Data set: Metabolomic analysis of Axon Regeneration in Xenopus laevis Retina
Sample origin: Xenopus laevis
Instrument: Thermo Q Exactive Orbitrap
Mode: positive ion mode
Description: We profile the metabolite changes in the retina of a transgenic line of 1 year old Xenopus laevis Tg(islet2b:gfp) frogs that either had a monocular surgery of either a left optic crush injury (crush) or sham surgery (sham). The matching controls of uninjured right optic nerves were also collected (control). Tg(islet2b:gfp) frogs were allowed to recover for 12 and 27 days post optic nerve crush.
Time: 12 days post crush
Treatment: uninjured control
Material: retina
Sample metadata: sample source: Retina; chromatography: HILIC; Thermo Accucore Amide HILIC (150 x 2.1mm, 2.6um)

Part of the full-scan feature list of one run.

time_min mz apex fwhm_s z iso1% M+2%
2.72 568.3403 1.4e5 17 - - -
2.73 87.7090 2.0e5 7 - - -
2.73 92.9456 2.0e5 6 - - -
2.73 738.5044 1.6e5 5 - - -
2.75 100.1123 8.2e5 7 - - -
2.75 149.0819 2.1e5 73 - - -
2.77 100.0872 1.1e6 19 - - -
2.77 71.0246 6.2e5 128 - - -
2.77 865.5546 3.4e5 21 - - -
2.77 742.4480 1.4e5 12 - - -
2.79 91.1135 4.6e5 42 - - -
2.79 87.7078 1.4e5 12 - - -
2.80 146.1172 1.8e6 5 - - -
2.80 105.0425 1.6e6 16 - - -
2.80 263.0882 8.2e5 5 1 13 -
2.80 88.1125 7.1e5 4 - - -
2.80 79.9902 5.1e5 6 - - -
2.80 270.3147 4.7e5 28 1 24 -
2.80 305.1561 3.0e5 14 - - -
2.80 103.0949 2.7e5 6 - - -
2.80 330.1989 2.7e5 10 - - -
2.80 349.3286 2.4e5 8 - - -
2.80 143.0812 1.7e5 31 - - -
2.80 752.5132 1.6e5 17 - - -
2.80 272.2940 1.6e5 17 - - -
2.80 83.0533 1.5e5 10 - - -
2.80 279.0834 1.5e5 8 - - -
2.82 864.5514 7.2e5 19 - - -
2.82 866.5680 4.2e5 19 1 56 -
2.82 100.0396 3.2e5 127 - - -
2.82 774.5412 3.0e5 17 1 57 -
2.82 88.0954 2.4e5 20 - - -
2.82 92.9456 1.9e5 5 - - -
2.82 91.0543 1.8e5 13 - - -
2.82 789.5237 1.5e5 16 - - -
2.82 200.0538 1.4e5 18 - - -
2.84 138.0489 1.9e6 8 1 7 -
2.84 100.1123 1.1e6 5 - - -
2.84 138.0426 5.1e5 15 - - -
2.84 748.5258 3.9e5 15 1 39 -
2.84 273.0836 3.8e5 12 - - -
2.84 810.5044 2.1e5 20 - - -
2.84 814.5358 2.0e5 15 1 51 -
2.84 362.3044 2.0e5 18 - - -
2.84 813.5237 1.9e5 16 - - -
2.84 289.2923 1.8e5 19 - - -
2.84 206.1019 1.8e5 17 - - -
2.84 79.0296 1.8e5 67 - - -
2.84 151.0962 1.5e5 23 - - -
2.84 367.2833 1.4e5 21 - - -
2.86 84.0579 1.0e6 25 - - -
2.87 83.0619 7.9e5 10 - - -
2.87 83.0686 2.0e5 13 - - -
2.91 156.1380 1.9e5 39 - - -
2.93 288.2888 9.2e5 23 - - -
2.93 790.5363 9.1e5 17 1 55 -
2.93 299.3049 8.8e5 43 1 27 -
2.93 812.5206 2.5e5 20 - - -
2.93 361.2686 2.2e5 17 - - -
2.94 318.2913 1.7e6 34 1 18 -
2.94 792.5524 1.1e6 17 1 44 17
2.94 764.5207 9.2e5 18 1 46 22
2.94 348.3251 8.8e5 17 - - -
2.94 344.2422 8.3e5 6 1 22 -
2.94 228.2680 7.9e5 16 1 19 -
2.94 389.2998 7.5e5 13 - - -
2.94 313.3204 6.8e5 40 - - -
2.94 159.0274 3.7e5 5 - - -
2.94 388.2407 3.6e5 13 1 29 -
2.94 285.3273 2.9e5 12 - - -
2.94 432.2369 2.7e5 5 - - -
2.94 338.2599 2.3e5 25 - - -
2.94 762.5051 2.2e5 10 1 44 -
2.94 306.3057 2.2e5 8 - - -
2.94 175.0013 2.1e5 6 - - -
2.94 564.3950 2.1e5 5 - - -
2.94 788.5204 2.0e5 14 - - -
2.94 314.3408 1.9e5 7 - - -
2.94 282.1903 1.8e5 14 - - -
2.94 330.3146 1.8e5 8 - - -
2.94 767.5397 1.7e5 8 1 76 -
2.94 315.3079 1.6e5 5 - - -
2.94 577.4124 1.5e5 17 - - -
2.94 332.2705 1.5e5 13 - - -
2.94 183.1003 1.4e5 22 - - -
2.94 92.9456 1.4e5 9 - - -
2.94 313.3648 1.4e5 5 - - -
2.96 136.0503 4.0e5 122 - - -
2.98 369.3830 2.0e5 8 - - -
3.01 286.3096 9.8e5 16 - - -
3.01 228.2680 7.6e5 18 - - -
3.01 258.2784 6.4e5 38 1 16 -
3.01 120.0556 3.5e5 134 - - -
3.01 96.0559 3.3e5 149 - - -
3.01 200.2368 1.7e5 27 - - -
3.01 428.3722 1.7e5 15 - - -
3.01 390.3031 1.5e5 22 - - -
3.03 138.0659 1.6e6 64 - - -
3.03 906.5981 7.3e5 5 1 61 -
3.03 97.6174 3.3e5 4 - - -
